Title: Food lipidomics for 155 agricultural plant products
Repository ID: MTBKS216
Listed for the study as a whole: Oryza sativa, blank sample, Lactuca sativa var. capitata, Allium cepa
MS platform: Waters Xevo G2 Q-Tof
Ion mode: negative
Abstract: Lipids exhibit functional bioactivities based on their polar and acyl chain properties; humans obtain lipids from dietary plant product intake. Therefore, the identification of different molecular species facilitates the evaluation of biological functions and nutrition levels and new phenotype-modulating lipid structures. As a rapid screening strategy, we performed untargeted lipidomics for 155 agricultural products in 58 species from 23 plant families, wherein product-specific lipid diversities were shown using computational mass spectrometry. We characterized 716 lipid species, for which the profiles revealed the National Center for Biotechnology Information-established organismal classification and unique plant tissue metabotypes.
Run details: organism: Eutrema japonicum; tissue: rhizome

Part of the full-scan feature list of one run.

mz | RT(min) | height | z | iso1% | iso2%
148.050 | 5.68 | 1.7e2 | - | - | -
810.613 | 5.68 | 2.8e2 | - | - | -
676.624 | 5.68 | 2.5e2 | - | - | -
697.620 | 5.68 | 2.3e2 | - | - | -
715.603 | 5.68 | 2.2e2 | - | - | -
144.053 | 5.69 | 1.5e2 | - | - | -
698.491 | 5.69 | 3.2e2 | - | - | -
144.926 | 5.69 | 3.1e2 | - | - | -
134.036 | 5.69 | 2.8e2 | - | - | -
255.822 | 5.69 | 2.5e2 | - | - | -
692.436 | 5.69 | 2.3e2 | - | - | -
867.635 | 5.69 | 1.2e2 | - | - | -
680.626 | 5.70 | 5.4e2 | 1 | 43 | -
826.554 | 5.70 | 3.2e2 | - | - | -
745.625 | 5.70 | 2.8e2 | - | - | -
728.623 | 5.70 | 2.6e2 | - | - | -
134.895 | 5.70 | 2.0e2 | - | - | -
139.005 | 5.70 | 1.7e2 | - | - | -
866.614 | 5.70 | 2.9e2 | - | - | -
159.974 | 5.70 | 2.5e2 | - | - | -
754.442 | 5.70 | 2.4e2 | - | - | -
774.603 | 5.70 | 2.0e2 | - | - | -
766.632 | 5.70 | 1.9e2 | - | - | -
771.637 | 5.70 | 1.6e2 | - | - | -
718.595 | 5.70 | 3.9e2 | - | - | -
136.050 | 5.70 | 2.3e2 | - | - | -
121.043 | 5.70 | 2.1e2 | - | - | -
872.628 | 5.71 | 4.7e2 | - | - | -
320.719 | 5.71 | 3.4e2 | - | - | -
199.805 | 5.72 | 2.8e2 | - | - | -
197.807 | 5.72 | 3.0e2 | - | - | -
109.040 | 5.73 | 4.9e2 | - | - | -
976.738 | 5.73 | 4.4e2 | - | - | -
892.638 | 5.73 | 3.9e2 | - | - | -
834.624 | 5.73 | 1.7e2 | - | - | -
696.617 | 5.73 | 1.2e2 | - | - | -
130.043 | 5.73 | 1.9e2 | - | - | -
836.616 | 5.74 | 5.7e2 | 1 | 68 | -
852.630 | 5.74 | 5.2e2 | - | - | -
809.601 | 5.74 | 4.2e2 | - | - | -
696.475 | 5.74 | 4.2e2 | - | - | -
724.640 | 5.74 | 3.4e2 | - | - | -
134.895 | 5.74 | 3.4e2 | - | - | -
698.478 | 5.74 | 1.8e2 | - | - | -
977.752 | 5.74 | 2.3e2 | - | - | -
936.685 | 5.74 | 2.0e2 | - | - | -
968.654 | 5.75 | 5.3e2 | - | - | -
144.879 | 5.75 | 5.2e2 | - | - | -
107.026 | 5.75 | 2.4e2 | - | - | -
671.478 | 5.75 | 5.0e2 | - | - | -
101.932 | 5.75 | 1.7e2 | - | - | -
299.202 | 5.76 | 4.8e2 | - | - | -
1032.687 | 5.76 | 4.4e2 | - | - | -
872.705 | 5.76 | 2.5e2 | - | - | -
810.600 | 5.76 | 2.4e2 | - | - | -
985.713 | 5.76 | 1.8e2 | - | - | -
696.465 | 5.76 | 4.0e2 | - | - | -
954.726 | 5.76 | 3.7e2 | - | - | -
159.895 | 5.76 | 1.5e2 | - | - | -
955.717 | 5.76 | 2.9e2 | - | - | -
1050.559 | 5.76 | 2.5e2 | - | - | -
798.601 | 5.76 | 2.5e2 | - | - | -
723.647 | 5.77 | 1.8e2 | - | - | -
322.713 | 5.77 | 5.5e2 | - | - | -
924.614 | 5.77 | 2.0e2 | - | - | -
984.716 | 5.78 | 4.5e2 | - | - | -
813.622 | 5.78 | 2.4e2 | - | - | -
219.844 | 5.78 | 2.1e2 | - | - | -
1012.558 | 5.78 | 4.2e2 | - | - | -
938.528 | 5.78 | 2.2e2 | - | - | -
134.036 | 5.78 | 1.9e2 | - | - | -
1073.746 | 5.78 | 1.3e2 | - | - | -
1002.750 | 5.78 | 3.8e2 | - | - | -
981.731 | 5.78 | 2.9e2 | 1 | 45 | -
967.732 | 5.78 | 1.6e2 | - | - | -
148.049 | 5.78 | 1.4e2 | - | - | -
134.893 | 5.79 | 2.2e2 | - | - | -
800.549 | 5.79 | 3.4e2 | - | - | -
969.690 | 5.79 | 3.4e2 | - | - | -
696.479 | 5.79 | 3.4e2 | - | - | -
823.636 | 5.79 | 2.3e2 | - | - | -
697.482 | 5.80 | 5.6e2 | - | - | -
219.843 | 5.80 | 3.1e2 | - | - | -
1003.753 | 5.80 | 3.3e2 | - | - | -
754.655 | 5.80 | 1.4e2 | - | - | -
871.697 | 5.81 | 5.4e2 | - | - | -
109.041 | 5.81 | 4.2e2 | - | - | -
852.642 | 5.81 | 1.8e2 | - | - | -
966.720 | 5.81 | 3.5e2 | - | - | -
811.624 | 5.81 | 1.2e2 | - | - | -
923.606 | 5.81 | 5.4e2 | - | - | -
813.618 | 5.81 | 3.3e2 | - | - | -
142.882 | 5.81 | 3.3e2 | - | - | -
144.881 | 5.81 | 3.1e2 | - | - | -
121.032 | 5.81 | 2.2e2 | - | - | -
144.925 | 5.81 | 1.7e2 | - | - | -
691.445 | 5.82 | 5.2e2 | 1 | 52 | -
857.631 | 5.82 | 5.5e2 | - | - | -
322.713 | 5.82 | 2.0e2 | - | - | -
670.451 | 5.83 | 3.7e2 | - | - | -
695.543 | 5.83 | 3.6e2 | - | - | -
197.812 | 5.83 | 3.3e2 | - | - | -
940.719 | 5.83 | 2.6e2 | - | - | -
870.644 | 5.83 | 2.5e2 | - | - | -
1007.730 | 5.83 | 3.6e2 | - | - | -
257.823 | 5.83 | 1.2e2 | - | - | -
672.474 | 5.84 | 2.7e2 | - | - | -
967.734 | 5.84 | 2.2e2 | - | - | -
670.460 | 5.84 | 2.8e2 | - | - | -
692.440 | 5.84 | 2.6e2 | - | - | -
826.559 | 5.84 | 2.0e2 | - | - | -
1069.709 | 5.84 | 1.9e2 | - | - | -
907.680 | 5.84 | 1.5e2 | - | - | -
142.042 | 5.85 | 2.4e2 | - | - | -
116.927 | 5.85 | 1.5e2 | - | - | -
197.807 | 5.85 | 3.5e2 | - | - | -
812.617 | 5.85 | 3.5e2 | - | - | -
123.056 | 5.85 | 1.8e2 | - | - | -
146.963 | 5.86 | 2.3e2 | - | - | -
858.659 | 5.86 | 3.3e2 | - | - | -
847.619 | 5.86 | 1.8e2 | - | - | -
109.038 | 5.86 | 4.4e2 | - | - | -
941.702 | 5.86 | 3.4e2 | - | - | -
299.208 | 5.86 | 1.6e2 | - | - | -
698.482 | 5.87 | 2.5e2 | - | - | -
1096.738 | 5.87 | 1.8e2 | - | - | -
127.051 | 5.87 | 1.6e2 | - | - | -
257.819 | 5.87 | 1.5e2 | - | - | -
142.885 | 5.87 | 2.6e2 | - | - | -
130.042 | 5.87 | 2.0e2 | - | - | -
699.496 | 5.87 | 2.0e2 | - | - | -
746.622 | 5.87 | 1.4e2 | - | - | -
823.616 | 5.88 | 4.2e2 | - | - | -
320.714 | 5.88 | 3.2e2 | - | - | -
857.645 | 5.88 | 5.9e2 | - | - | -
800.620 | 5.88 | 4.0e2 | - | - | -
729.639 | 5.88 | 1.7e2 | - | - | -
1002.744 | 5.88 | 1.6e2 | - | - | -
255.825 | 5.88 | 1.3e2 | - | - | -
322.713 | 5.89 | 3.2e2 | - | - | -
101.934 | 5.89 | 2.5e2 | - | - | -
1014.707 | 5.89 | 2.3e2 | 1 | 66 | -
754.424 | 5.89 | 1.7e2 | - | - | -
859.648 | 5.89 | 1.6e2 | - | - | -
901.726 | 5.89 | 3.1e2 | - | - | -
692.445 | 5.89 | 2.3e2 | - | - | -
698.491 | 5.89 | 1.7e2 | - | - | -
106.041 | 5.89 | 2.1e2 | - | - | -
121.040 | 5.89 | 2.0e2 | - | - | -
828.573 | 5.89 | 1.9e2 | - | - | -
199.805 | 5.90 | 5.4e2 | - | - | -
745.633 | 5.90 | 2.4e2 | - | - | -
300.203 | 5.90 | 2.0e2 | - | - | -
148.053 | 5.90 | 1.9e2 | - | - | -
737.628 | 5.90 | 1.2e2 | - | - | -
255.820 | 5.90 | 1.6e2 | - | - | -
900.714 | 5.91 | 5.8e2 | - | - | -
673.497 | 5.91 | 1.6e2 | - | - | -
136.050 | 5.91 | 2.3e2 | - | - | -
115.918 | 5.91 | 1.9e2 | - | - | -
134.034 | 5.91 | 1.5e2 | - | - | -
827.641 | 5.91 | 4.5e2 | - | - | -
123.056 | 5.91 | 2.2e2 | - | - | -
699.496 | 5.91 | 1.8e2 | - | - | -
107.026 | 5.92 | 1.7e2 | - | - | -
885.683 | 5.92 | 1.5e2 | - | - | -
826.560 | 5.92 | 2.3e2 | - | - | -
138.022 | 5.92 | 1.2e2 | - | - | -
966.719 | 5.93 | 4.0e2 | - | - | -
146.964 | 5.93 | 1.8e2 | - | - | -
159.971 | 5.93 | 1.8e2 | - | - | -
691.430 | 5.93 | 5.6e2 | - | - | -
144.882 | 5.93 | 3.3e2 | - | - | -
697.481 | 5.94 | 4.8e2 | - | - | -
261.893 | 5.94 | 1.2e2 | - | - | -
737.646 | 5.94 | 5.6e2 | 1 | 68 | -
755.656 | 5.94 | 1.4e2 | - | - | -
733.607 | 5.94 | 2.9e2 | - | - | -
286.754 | 5.94 | 1.8e2 | - | - | -
780.437 | 5.94 | 1.5e2 | - | - | -
299.195 | 5.95 | 5.7e2 | - | - | -
700.601 | 5.95 | 5.2e2 | - | - | -
876.641 | 5.95 | 1.5e2 | - | - | -
854.619 | 5.95 | 5.1e2 | - | - | -
197.808 | 5.95 | 4.3e2 | - | - | -
221.842 | 5.95 | 2.1e2 | - | - | -
885.684 | 5.96 | 5.8e2 | - | - | -
732.624 | 5.96 | 3.7e2 | - | - | -
920.682 | 5.96 | 5.1e2 | - | - | -
692.447 | 5.97 | 2.5e2 | - | - | -
123.056 | 5.97 | 1.6e2 | - | - | -
734.469 | 5.97 | 1.4e2 | - | - | -
106.041 | 5.97 | 2.3e2 | - | - | -
324.711 | 5.97 | 1.8e2 | - | - | -
726.626 | 5.98 | 5.2e2 | - | - | -
322.713 | 5.98 | 2.6e2 | - | - | -
124.049 | 5.98 | 1.9e2 | - | - | -
1441.916 | 5.98 | 4.2e2 | - | - | -
195.810 | 5.98 | 3.6e2 | - | - | -
901.644 | 5.99 | 3.6e2 | - | - | -
